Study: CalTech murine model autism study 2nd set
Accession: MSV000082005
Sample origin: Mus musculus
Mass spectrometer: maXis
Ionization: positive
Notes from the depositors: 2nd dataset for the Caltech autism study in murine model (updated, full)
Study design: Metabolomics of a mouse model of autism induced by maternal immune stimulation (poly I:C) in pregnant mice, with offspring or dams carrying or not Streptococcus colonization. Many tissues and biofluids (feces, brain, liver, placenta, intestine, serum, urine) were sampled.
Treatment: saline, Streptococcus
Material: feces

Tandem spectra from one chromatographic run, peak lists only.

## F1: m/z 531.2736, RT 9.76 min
Very strong [above 50% of base peak]: [119.085]
Strong [20-50%]: [531.272]
Medium [5-20%]: [120.088	133.065	218.994	263.129	307.119	397.194	487.253	528.477]
Weak [below 5%]: [528.281	528.402]

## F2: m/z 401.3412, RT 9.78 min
Very strong [above 50% of base peak]: [121.063	401.343]
Strong [20-50%]: [138.089	382.372	399.264]
Medium [5-20%]: [93.070	98.102	115.946	122.069	123.042	137.058	155.007	163.071	177.087	183.127	197.146	203.066	203.085	221.075	235.165	268.122	326.921	341.297	365.340	371.246	374.292	383.365	394.284]

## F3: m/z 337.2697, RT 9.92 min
Very strong [above 50% of base peak]: [337.267]
Strong [20-50%]: [335.267]
Weak [below 5%]: [83.084	95.085	97.105	149.017	176.127	178.128	185.028	191.071	195.177	204.123	219.144	220.077	233.155	252.965	254.067	255.228	263.236	268.270	270.232	291.865	298.064	313.690	320.250	334.249	335.211	335.745]

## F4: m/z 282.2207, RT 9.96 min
Very strong [above 50% of base peak]: [282.220]
Strong [20-50%]: [134.094]
Medium [5-20%]: [242.247]
Weak [below 5%]: [81.068	105.070	125.990	135.097	139.017	139.109	149.021	170.097	184.094	189.167	210.129	211.135	212.200	219.874	226.166	237.114	242.282	243.121	243.889	245.222	258.892	259.857	261.919	263.242	265.254]

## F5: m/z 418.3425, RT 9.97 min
Very strong [above 50% of base peak]: [400.333]
Strong [20-50%]: [401.335]
Medium [5-20%]: [137.059	138.066	177.090	418.345]
Weak [below 5%]: [136.051	416.327]

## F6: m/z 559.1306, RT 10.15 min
Very strong [above 50% of base peak]: [559.130]
Medium [5-20%]: [145.049	175.146	223.062	225.042	227.039	357.067	373.098	412.369]
Weak [below 5%]: [161.133	193.160	203.180	226.041	287.005	299.062	300.063	301.057	355.071	356.074	358.069	371.099	372.100	374.096	393.354	394.356	411.360	413.366	557.405]

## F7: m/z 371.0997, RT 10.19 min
Very strong [above 50% of base peak]: [355.070]
Strong [20-50%]: [285.006	356.070]
Medium [5-20%]: [125.131	129.064	151.154	163.076	267.990	268.983	269.979	279.266	286.012	286.999	299.060	301.063	355.256	357.066	369.290	369.342	371.102]
Weak [below 5%]: [109.095	167.060	186.132	215.052	246.232	259.207	277.215	355.306]

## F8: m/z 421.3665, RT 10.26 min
Very strong [above 50% of base peak]: [123.043	403.356	421.368]
Strong [20-50%]: [375.287]
Medium [5-20%]: [124.047	137.059	376.290	404.359	419.338]
Weak [below 5%]: [151.075]

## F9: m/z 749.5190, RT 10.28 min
Very strong [above 50% of base peak]: [749.518]
Medium [5-20%]: [391.287	435.266]
Weak [below 5%]: [184.071	308.290	337.233	349.266	350.273	363.285	377.302	385.246	406.328	407.308	407.333	408.338	410.347	421.295	423.328	436.278	437.280	465.330	467.354	495.321	745.541	746.506	746.614	747.430	747.544]

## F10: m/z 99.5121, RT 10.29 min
Very strong [above 50% of base peak]: [88.003	97.009]
Strong [20-50%]: [96.976]

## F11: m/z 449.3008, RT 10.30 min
Very strong [above 50% of base peak]: [155.009	183.040]
Strong [20-50%]: [447.343	449.303]
Medium [5-20%]: [81.069	98.984	109.100	127.017	147.115	184.044	201.051	413.344	447.274]
Weak [below 5%]: [173.019	206.119	305.280	323.284	428.354	446.240]

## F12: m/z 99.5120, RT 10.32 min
Very strong [above 50% of base peak]: [97.011]

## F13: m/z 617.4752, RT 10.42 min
Very strong [above 50% of base peak]: [319.223	617.476]
Strong [20-50%]: [321.239]
Medium [5-20%]: [320.225	322.243]
Weak [below 5%]: [614.446]

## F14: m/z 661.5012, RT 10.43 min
Very strong [above 50% of base peak]: [661.501]
Medium [5-20%]: [337.236]
Weak [below 5%]: [88.083	183.048	184.067	191.104	192.106	216.138	251.159	287.153	337.201	338.236	347.227	347.251	365.268	373.268	545.421	566.200	587.413	623.540	640.442	641.515	643.430	643.520	658.414	658.481	658.546	659.484]

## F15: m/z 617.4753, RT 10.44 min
Very strong [above 50% of base peak]: [319.222	617.476]
Strong [20-50%]: [321.239]
Medium [5-20%]: [320.225	322.242	615.453]
Weak [below 5%]: [165.091	184.071	281.237	303.197	318.334	345.862	351.156	475.985	540.005	614.470	614.560	615.397]

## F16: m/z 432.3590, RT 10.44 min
Very strong [above 50% of base peak]: [414.349]
Strong [20-50%]: [151.074	415.349]
Medium [5-20%]: [150.066	153.051	191.105	432.364]
Weak [below 5%]: [124.088	413.338	414.254]

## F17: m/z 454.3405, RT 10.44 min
Very strong [above 50% of base peak]: [454.339]
Strong [20-50%]: [451.323	452.394	452.462]
Medium [5-20%]: [85.030	98.982	135.073	151.147	163.076	165.027	165.089	177.095	179.140	183.039	184.029	226.120	233.158	254.253	293.219	305.289	369.222	387.278	413.196	414.108	423.323	436.386	452.310	452.360]

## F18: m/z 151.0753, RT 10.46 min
Very strong [above 50% of base peak]: [151.073]
Medium [5-20%]: [124.083	134.069	142.059]
Weak [below 5%]: [109.930	116.025]

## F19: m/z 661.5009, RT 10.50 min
Very strong [above 50% of base peak]: [337.234	661.500]
Strong [20-50%]: [347.254]
Medium [5-20%]: [338.237]
Weak [below 5%]: [117.090	658.469	659.346	659.474]

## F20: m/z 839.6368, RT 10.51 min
Very strong [above 50% of base peak]: [431.313]
Medium [5-20%]: [432.316	839.635]

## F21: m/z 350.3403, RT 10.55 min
Very strong [above 50% of base peak]: [350.342]
Medium [5-20%]: [83.085	198.161	210.186]
Weak [below 5%]: [79.059	82.073	93.069	113.061	123.083	133.108	142.108	151.116	153.127	156.062	167.144	182.149	199.197	209.195	226.181	226.219	249.211	254.245	299.154	316.145	319.255	340.308	345.229	348.340]

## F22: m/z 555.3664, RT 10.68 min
Very strong [above 50% of base peak]: [197.078]
Strong [20-50%]: [555.370]
Medium [5-20%]: [119.084	121.057	133.103	135.117	145.048	179.081	184.071	198.082	199.076	201.120	203.110	209.149	217.203	231.112	233.086	235.097	237.112	271.210	275.130	359.294	537.367	541.349	552.363	553.292	553.359	553.479]

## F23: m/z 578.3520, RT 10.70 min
Very strong [above 50% of base peak]: [578.352]
Medium [5-20%]: [95.083	121.096	123.113	131.089	133.098	135.119	149.141	159.068	170.900	177.054	202.118	278.999	279.231	285.724	334.238	352.249	353.273	403.353	557.429	559.468	575.327	575.392	576.365	576.455	576.527]
Weak [below 5%]: [79.052	150.137]

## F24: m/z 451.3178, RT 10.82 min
Very strong [above 50% of base peak]: [155.011	183.041	449.338]
Strong [20-50%]: [451.315]
Medium [5-20%]: [83.085	95.083	98.983	127.016	184.041	189.087	193.121	325.291	413.349	430.368	448.303]
Weak [below 5%]: [97.099	129.062	289.294	347.170	357.160	371.236	435.293	449.238]

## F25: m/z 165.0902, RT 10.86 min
Very strong [above 50% of base peak]: [165.089]
Medium [5-20%]: [109.094	137.097]
Weak [below 5%]: [95.078	102.970	139.174]

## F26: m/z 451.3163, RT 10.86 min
Very strong [above 50% of base peak]: [155.010	183.040]
Strong [20-50%]: [449.339	451.321]
Medium [5-20%]: [97.101	98.984	325.311]
Weak [below 5%]: [83.087	156.010	201.047	448.293]

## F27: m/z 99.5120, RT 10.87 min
Very strong [above 50% of base peak]: [97.008]
Strong [20-50%]: [88.003]
Medium [5-20%]: [96.983	97.030]

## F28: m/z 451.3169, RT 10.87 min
Very strong [above 50% of base peak]: [183.040]
Strong [20-50%]: [155.009	449.336	451.321]
Medium [5-20%]: [97.102	98.984	111.117	127.014	184.046	267.268]

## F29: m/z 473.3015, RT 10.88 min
Very strong [above 50% of base peak]: [473.301]
Medium [5-20%]: [109.101	133.104	148.995	218.152	470.358	471.280	471.336	471.385]
Weak [below 5%]: [137.047	147.989	149.035	164.116	190.124	201.107	205.022	254.261	307.109	328.289	329.243	365.309	409.345	415.288	432.306	435.230	453.233	470.302	471.661]

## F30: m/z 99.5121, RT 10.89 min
Very strong [above 50% of base peak]: [97.010]
Strong [20-50%]: [88.004	97.504	98.007	99.513]

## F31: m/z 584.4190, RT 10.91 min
Very strong [above 50% of base peak]: [584.423]
Strong [20-50%]: [183.115	352.238	504.360	505.370]
Medium [5-20%]: [107.087	119.089	132.091	157.099	159.114	165.090	169.096	171.118	175.149	193.124	199.111	203.141	221.155	223.149	247.172	273.165	299.206	404.307	439.363	491.363	581.405	582.376	582.415]

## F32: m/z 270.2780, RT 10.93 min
Very strong [above 50% of base peak]: [270.275]
Medium [5-20%]: [83.083	84.081	85.100	91.053	138.136	179.100	229.048]
Weak [below 5%]: [110.096	160.981	161.131	233.061	251.205]

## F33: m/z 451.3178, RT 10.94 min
Very strong [above 50% of base peak]: [155.010	183.042]
Strong [20-50%]: [451.322]
Medium [5-20%]: [98.984	111.117	325.306	449.337]
Weak [below 5%]: [97.103	125.132	127.014	249.257]

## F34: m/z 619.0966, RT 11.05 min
Very strong [above 50% of base peak]: [619.097]
Medium [5-20%]: [581.101	617.478]
Weak [below 5%]: [159.118	223.061	224.064	225.040	297.078	299.056	300.064	301.059	359.038	360.033	361.032	420.991	433.067	478.988	491.044	507.073	565.077	582.112	583.100	599.111	599.468	600.445	615.457	616.365	616.465]

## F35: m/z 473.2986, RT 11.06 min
Very strong [above 50% of base peak]: [473.300]
Medium [5-20%]: [471.335]
Weak [below 5%]: [81.068	97.100	133.972	148.998	155.008	158.980	168.101	197.000	202.126	226.125	239.171	241.188	251.130	258.148	258.186	333.302	350.959	352.142	366.316	387.195	393.173	408.370	418.342	426.748	470.332	471.406]

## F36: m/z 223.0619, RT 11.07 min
Very strong [above 50% of base peak]: [223.062]
Strong [20-50%]: [118.032	190.997	207.032]
Medium [5-20%]: [103.975	125.959	137.966	183.101	184.992	190.930	198.987	200.969	205.082	209.003	214.981]

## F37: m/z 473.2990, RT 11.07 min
Very strong [above 50% of base peak]: [473.297]
Medium [5-20%]: [155.010	365.302	471.297	471.323	471.382]
Weak [below 5%]: [111.076	133.973	148.991	162.055	167.070	184.115	201.099	205.021	210.089	217.036	219.167	221.139	229.157	235.034	358.426	369.314	409.311	433.226	458.167	470.294	470.385	470.423]

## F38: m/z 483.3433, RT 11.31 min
Very strong [above 50% of base peak]: [483.346]
Weak [below 5%]: [121.098	127.074	147.113	155.013	157.110	162.089	167.064	181.052	183.040	183.176	184.073	206.938	233.144	300.289	313.283	329.336	342.208	367.253	383.048	439.358	442.374	468.274	474.352	480.318	480.379	481.310	481.359]

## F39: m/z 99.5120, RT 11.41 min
Very strong [above 50% of base peak]: [97.009]
Strong [20-50%]: [88.005	98.007]
Medium [5-20%]: [74.937]

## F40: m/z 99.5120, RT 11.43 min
Very strong [above 50% of base peak]: [97.009]
Medium [5-20%]: [79.993	88.005	91.002]

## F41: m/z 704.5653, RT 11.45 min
Very strong [above 50% of base peak]: [184.073	542.515]
Strong [20-50%]: [524.502	543.516]
Medium [5-20%]: [226.252	233.178	252.262	270.277	284.292	312.291	500.346	506.498	507.497	525.500	526.512	540.504	541.498	542.430	689.505	701.400	701.511	702.545	704.559]
Weak [below 5%]: [254.252	288.288	479.212	522.506	683.566]

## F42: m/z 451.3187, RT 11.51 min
Very strong [above 50% of base peak]: [155.009	183.040]
Strong [20-50%]: [451.321]
Medium [5-20%]: [83.082	97.103	98.984	111.121	127.016	156.014	167.179	184.047	185.063	449.346]
Weak [below 5%]: [201.050]

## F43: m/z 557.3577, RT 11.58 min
Very strong [above 50% of base peak]: [557.361]
Medium [5-20%]: [181.201	216.143	265.291	267.121	297.094	337.142	351.151	352.157	353.159	365.174	377.166	403.182	418.213	419.218	420.224	421.230	432.283	433.236	443.746	554.431	554.491	555.388	555.436]
Weak [below 5%]: [317.192	411.384	455.393	507.048]

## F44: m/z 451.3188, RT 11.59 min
Very strong [above 50% of base peak]: [155.009	183.041]
Strong [20-50%]: [451.319]
Medium [5-20%]: [83.086	98.984	127.013	155.086	184.046	184.077	249.262	327.320	448.377	448.478	449.353]
Weak [below 5%]: [95.083	123.113	184.029	211.132]

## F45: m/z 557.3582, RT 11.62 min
Very strong [above 50% of base peak]: [557.359]
Strong [20-50%]: [420.226	540.362]
Medium [5-20%]: [95.083	159.117	177.164	196.852	211.103	220.227	242.122	274.981	276.038	283.241	328.074	337.263	350.146	351.156	352.157	379.403	419.216	428.281	429.278	502.330	509.381	539.341	541.382	542.380	555.401]

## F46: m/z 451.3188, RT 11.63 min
Very strong [above 50% of base peak]: [155.010	183.040]
Strong [20-50%]: [98.982	451.315]
Medium [5-20%]: [81.069	95.084	97.098	99.120	127.016	168.020	184.070	187.073	249.253	325.307	327.333	449.190	449.253	449.332]
Weak [below 5%]: [83.072	83.085	97.065	145.028	151.108	252.088	256.217	267.269	271.099	326.208]

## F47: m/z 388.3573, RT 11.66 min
Very strong [above 50% of base peak]: [388.359]
Strong [20-50%]: [122.092]
Medium [5-20%]: [77.040	80.052	80.939	105.066	145.055	151.123	155.039	162.138	169.921	184.070	271.164	273.098	274.114	282.145	291.169	296.074	325.292	341.192	350.357	367.225	369.003	376.225]
Weak [below 5%]: [137.059	162.998	275.114	282.108]

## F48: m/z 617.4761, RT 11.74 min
Very strong [above 50% of base peak]: [617.478]
Strong [20-50%]: [615.458]
Medium [5-20%]: [233.190	261.219	279.233	321.239	540.010	614.483]
Weak [below 5%]: [83.086	121.104	129.057	140.151	177.058	177.124	189.132	189.171	215.191	266.286	279.203	319.221	335.222	353.242	546.651	577.363	597.446	599.476	600.471	603.473]

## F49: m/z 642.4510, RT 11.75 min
Very strong [above 50% of base peak]: [347.254]
Strong [20-50%]: [321.240	404.220	472.286	624.441	625.445	642.458]
Medium [5-20%]: [216.138	261.220	279.232	322.243	325.271	336.157	348.259	349.165	350.174	364.187	376.192	473.291	608.410	609.419	626.424	627.423	639.452	640.399]
Weak [below 5%]: [362.178	391.219	640.458]

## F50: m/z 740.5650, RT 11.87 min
Very strong [above 50% of base peak]: [740.562]
Medium [5-20%]: [184.074	738.545]
Weak [below 5%]: [193.786	243.151	275.193	304.265	305.263	306.277	308.290	313.280	337.260	370.187	487.332	528.355	578.520	579.510	659.312	685.493	713.664	726.475	737.392	737.490	737.534	738.359	738.414	738.482	739.033]

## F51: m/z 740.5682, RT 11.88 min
Very strong [above 50% of base peak]: [740.564]
Medium [5-20%]: [184.075	578.517	738.557]
Weak [below 5%]: [91.052	147.121	163.148	165.921	210.140	237.178	298.201	299.258	306.286	369.252	418.386	427.360	451.360	455.297	493.383	579.521	612.473	656.452	701.570	728.478	737.437	737.497	738.511	738.753]
